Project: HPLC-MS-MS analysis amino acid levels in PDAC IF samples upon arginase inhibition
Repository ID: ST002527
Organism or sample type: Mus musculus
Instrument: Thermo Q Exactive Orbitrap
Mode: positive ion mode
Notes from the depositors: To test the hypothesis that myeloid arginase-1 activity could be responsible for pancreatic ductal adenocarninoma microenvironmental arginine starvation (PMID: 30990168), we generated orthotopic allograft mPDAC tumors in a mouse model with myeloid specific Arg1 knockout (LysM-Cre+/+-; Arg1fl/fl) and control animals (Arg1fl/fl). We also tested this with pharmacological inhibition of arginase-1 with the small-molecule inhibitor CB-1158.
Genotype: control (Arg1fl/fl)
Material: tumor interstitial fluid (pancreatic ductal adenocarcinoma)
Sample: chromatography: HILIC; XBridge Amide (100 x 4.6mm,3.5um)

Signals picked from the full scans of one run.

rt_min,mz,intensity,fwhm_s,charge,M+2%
9.82,485.9855,3.2e5,10,-,-
9.82,268.9479,3.0e5,25,-,-
9.82,146.0138,3.0e5,27,-,-
9.82,269.0521,2.7e5,18,-,-
9.82,160.0343,2.3e5,35,-,-
9.82,206.0394,2.3e5,29,-,-
9.82,433.0428,1.5e5,31,-,-
9.82,76.0757,6.4e4,10,-,-
9.85,187.0230,4.1e5,22,-,-
9.85,146.0247,3.2e5,37,-,-
9.85,269.0448,2.8e5,6,-,-
9.85,147.0157,1.9e5,32,-,-
9.87,176.0657,3.0e5,42,-,-
9.89,187.0122,3.0e5,34,-,-
9.89,229.1405,2.2e5,39,-,-
9.89,268.9660,1.9e5,31,-,-
9.89,354.0082,1.6e5,36,-,-
9.89,123.0027,1.3e5,41,-,-
9.89,450.9574,1.3e5,35,-,-
9.89,463.2996,1.3e5,20,-,-
9.89,64.9775,1.2e5,25,-,-
9.89,120.9616,1.0e5,13,-,-
9.92,408.9591,7.2e5,43,1,-
9.92,390.9930,2.8e5,34,-,-
9.92,328.9533,2.6e5,49,-,-
9.92,176.0292,2.5e5,15,-,-
9.92,472.9960,1.8e5,34,-,-
9.92,249.0451,1.7e5,10,-,-
9.92,492.9589,1.5e5,29,-,-
9.92,269.0345,1.5e5,15,-,-
9.92,188.1938,1.4e5,23,-,-
9.92,64.0099,1.2e5,44,-,-
9.92,62.4864,1.0e5,22,-,-
9.92,314.9910,9.9e4,10,-,-
9.92,271.0644,9.1e4,23,-,-
9.92,271.9725,8.8e4,10,-,-
9.92,419.3146,8.5e4,212,-,-
9.92,83.0214,7.8e4,28,-,-
9.94,104.9799,3.5e5,15,-,-
9.94,186.9265,1.6e5,17,-,-
